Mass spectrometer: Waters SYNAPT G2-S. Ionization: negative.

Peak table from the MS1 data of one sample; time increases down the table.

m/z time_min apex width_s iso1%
406.844 11.44 4.4e2 36 -
553.851 11.44 3.7e2 69 -
327.122 11.44 1.7e2 28 -
824.698 11.44 1.6e2 48 -
334.917 11.52 5.3e2 56 -
838.669 11.52 3.1e2 43 -
673.845 11.52 1.7e2 32 -
782.725 11.58 3.0e2 41 -
738.734 11.58 2.9e2 91 -
689.823 11.58 2.7e2 56 -
263.958 11.58 2.6e2 53 -
789.749 11.58 2.3e2 28 -
823.750 11.58 2.2e2 32 -
159.065 11.58 2.0e2 48 -
674.846 11.58 1.4e2 33 -
381.225 11.66 8.3e2 32 29
764.750 11.66 4.1e2 44 -
244.974 11.66 3.1e2 112 -
256.900 11.66 2.9e2 124 -
168.989 11.66 2.4e2 36 -
448.827 11.66 2.3e2 40 -
654.775 11.71 3.6e2 121 -
839.713 11.71 2.2e2 23 -
753.713 11.71 2.0e2 25 -
602.766 11.71 2.0e2 56 -
494.812 11.71 1.8e2 21 -
762.757 11.79 6.0e2 25 -
279.161 11.79 5.4e2 28 -
773.783 11.79 3.2e2 76 -
392.872 11.79 3.0e2 129 -
225.954 11.79 2.6e2 68 -
778.710 11.79 2.2e2 56 -
492.806 11.79 2.2e2 84 -
799.782 11.79 1.4e2 20 -
810.680 11.79 1.3e2 28 -
678.790 11.85 5.9e2 60 -
250.963 11.85 3.4e2 92 -
428.953 11.85 2.1e2 73 -
167.032 11.85 1.9e2 116 -
444.884 11.85 1.7e2 68 -
129.975 11.91 7.6e2 36 -
205.936 11.91 4.1e2 32 -
600.771 11.91 3.9e2 81 -
569.827 11.91 3.7e2 36 -
476.831 11.91 3.6e2 152 -
309.172 11.91 3.0e2 23 -
376.942 11.91 2.6e2 124 -
596.822 11.91 1.8e2 53 -
197.991 11.91 1.8e2 68 -
653.783 11.91 1.6e2 28 -
618.742 11.91 1.3e2 40 -
644.748 11.99 3.5e2 104 -
144.045 11.99 2.8e2 71 -
722.766 12.05 5.4e2 36 -
796.693 12.05 3.6e2 84 -
560.790 12.05 2.9e2 140 -
737.743 12.05 2.0e2 48 -
532.787 12.05 2.0e2 33 -
752.722 12.05 1.9e2 28 -
792.723 12.05 1.8e2 40 -
806.740 12.05 1.4e2 33 -
350.887 12.12 3.0e2 64 -
839.726 12.12 2.3e2 56 -
521.903 12.12 2.2e2 88 -
389.155 12.18 3.8e2 28 -
622.841 12.18 3.1e2 32 -
764.791 12.18 2.3e2 40 -
689.823 12.18 2.2e2 40 -
730.792 12.26 4.0e2 32 -
794.705 12.26 2.9e2 48 -
792.742 12.26 2.9e2 28 -
195.063 12.26 2.3e2 53 -
137.026 12.26 1.8e2 20 -
833.700 12.26 1.5e2 40 -
254.904 12.32 6.1e2 177 -
406.848 12.32 4.8e2 80 -
138.019 12.32 4.5e2 129 -
738.731 12.32 3.4e2 53 -
574.766 12.32 2.8e2 121 -
132.900 12.32 2.7e2 104 -
151.012 12.32 2.4e2 56 -
275.166 12.32 2.2e2 69 -
668.740 12.32 2.1e2 43 -
732.798 12.32 1.8e2 51 -
780.760 12.32 1.5e2 23 -
678.787 12.38 6.1e2 56 -
183.005 12.38 2.3e2 43 -
808.727 12.38 1.9e2 36 -
664.817 12.38 1.3e2 56 -
558.791 12.46 5.5e2 84 -
307.191 12.46 3.0e2 76 -
353.196 12.46 2.3e2 56 -
637.818 12.46 2.2e2 56 -
121.029 12.51 4.8e2 85 -
752.713 12.51 4.7e2 63 -
181.991 12.51 4.2e2 49 -
621.832 12.51 3.0e2 89 -
828.763 12.51 2.9e2 20 -
826.787 12.51 2.8e2 33 -
686.726 12.51 1.9e2 51 -
596.870 12.51 1.7e2 20 -
820.694 12.59 6.8e2 79 -
364.864 12.59 5.8e2 60 -
292.983 12.59 4.7e2 129 -
491.351 12.59 3.9e2 137 -
706.784 12.59 3.5e2 45 -
125.928 12.59 3.1e2 60 -
684.729 12.59 2.8e2 112 -
838.677 12.59 2.6e2 88 -
738.783 12.59 2.3e2 16 -
356.152 12.59 1.9e2 32 -
277.065 12.59 1.5e2 68 -
646.748 12.59 1.5e2 40 -
469.890 12.65 3.4e2 140 -
239.066 12.65 3.1e2 45 -
142.928 12.65 2.3e2 93 -
578.859 12.65 2.2e2 23 -
728.709 12.65 2.0e2 48 -
118.927 12.65 1.9e2 45 -
165.041 12.65 1.8e2 43 -
658.719 12.65 1.8e2 28 -
311.198 12.73 3.3e2 73 -
637.807 12.73 3.0e2 96 -
179.055 12.73 2.8e2 101 -
180.923 12.73 2.5e2 105 -
296.883 12.73 2.3e2 41 -
181.000 12.73 1.8e2 33 -
425.252 12.79 6.4e2 32 -
408.845 12.79 2.9e2 84 -
658.726 12.79 2.3e2 36 -
145.050 12.79 1.9e2 36 -
164.034 12.79 1.6e2 40 -
196.024 12.85 6.1e2 33 -
271.062 12.85 4.0e2 222 -
774.763 12.85 3.9e2 40 -
187.096 12.85 3.6e2 121 -
492.807 12.85 2.8e2 32 -
422.821 12.85 1.8e2 60 -
351.216 12.92 7.3e2 36 -
350.890 12.92 3.5e2 81 -
209.078 12.98 4.9e2 156 -
142.996 12.98 3.5e2 49 -
185.006 12.98 2.7e2 48 -
515.122 12.98 2.0e2 28 -
213.036 13.06 4.3e2 40 -
712.731 13.06 4.1e2 44 -
532.776 13.06 2.0e2 56 -
225.954 13.06 1.7e2 32 -
474.834 13.12 7.0e2 73 -
337.201 13.12 3.0e2 49 -
569.833 13.20 6.5e2 37 -
780.719 13.20 5.5e2 40 -
642.752 13.20 5.0e2 68 -
197.961 13.20 4.9e2 20 -
338.862 13.20 4.5e2 109 -
183.011 13.20 4.1e2 60 -
349.907 13.20 4.1e2 16 -
586.795 13.20 3.9e2 71 -
294.180 13.20 3.0e2 60 -
838.720 13.20 2.8e2 25 -
798.696 13.20 2.2e2 20 -
395.123 13.20 2.1e2 40 -
664.860 13.20 1.8e2 32 -
570.819 13.26 8.3e2 17 -
402.901 13.26 8.2e2 15 -
469.893 13.26 8.0e2 20 -
806.723 13.26 7.7e2 28 -
502.833 13.26 7.6e2 20 -
128.959 13.26 7.4e2 28 -
401.908 13.26 7.1e2 17 -
710.736 13.26 6.6e2 52 -
832.775 13.26 6.2e2 25 -
418.875 13.26 6.2e2 25 -
600.768 13.26 6.2e2 33 -
794.695 13.26 5.1e2 28 -
738.740 13.26 5.0e2 20 -
135.895 13.26 4.3e2 57 -
844.737 13.26 4.1e2 43 -
263.874 13.26 3.7e2 33 -
836.671 13.26 3.2e2 48 -
380.153 13.26 2.9e2 20 -
224.999 13.26 2.8e2 37 -
754.715 13.26 2.6e2 104 -
841.271 13.26 2.5e2 20 -
737.753 13.26 2.3e2 20 -
821.693 13.26 2.1e2 40 -
848.751 13.32 8.1e2 17 -
621.838 13.32 7.4e2 17 -
741.834 13.32 6.5e2 24 -
822.747 13.32 5.9e2 20 -
528.842 13.32 5.3e2 20 -
764.755 13.32 5.2e2 40 -
664.816 13.32 4.1e2 12 -
628.776 13.32 3.9e2 28 -
836.752 13.32 3.4e2 25 -
794.769 13.32 3.3e2 25 -
763.751 13.32 2.8e2 65 -
274.882 13.40 5.4e2 32 -
114.990 13.40 5.1e2 33 -
136.862 13.46 8.0e2 32 -
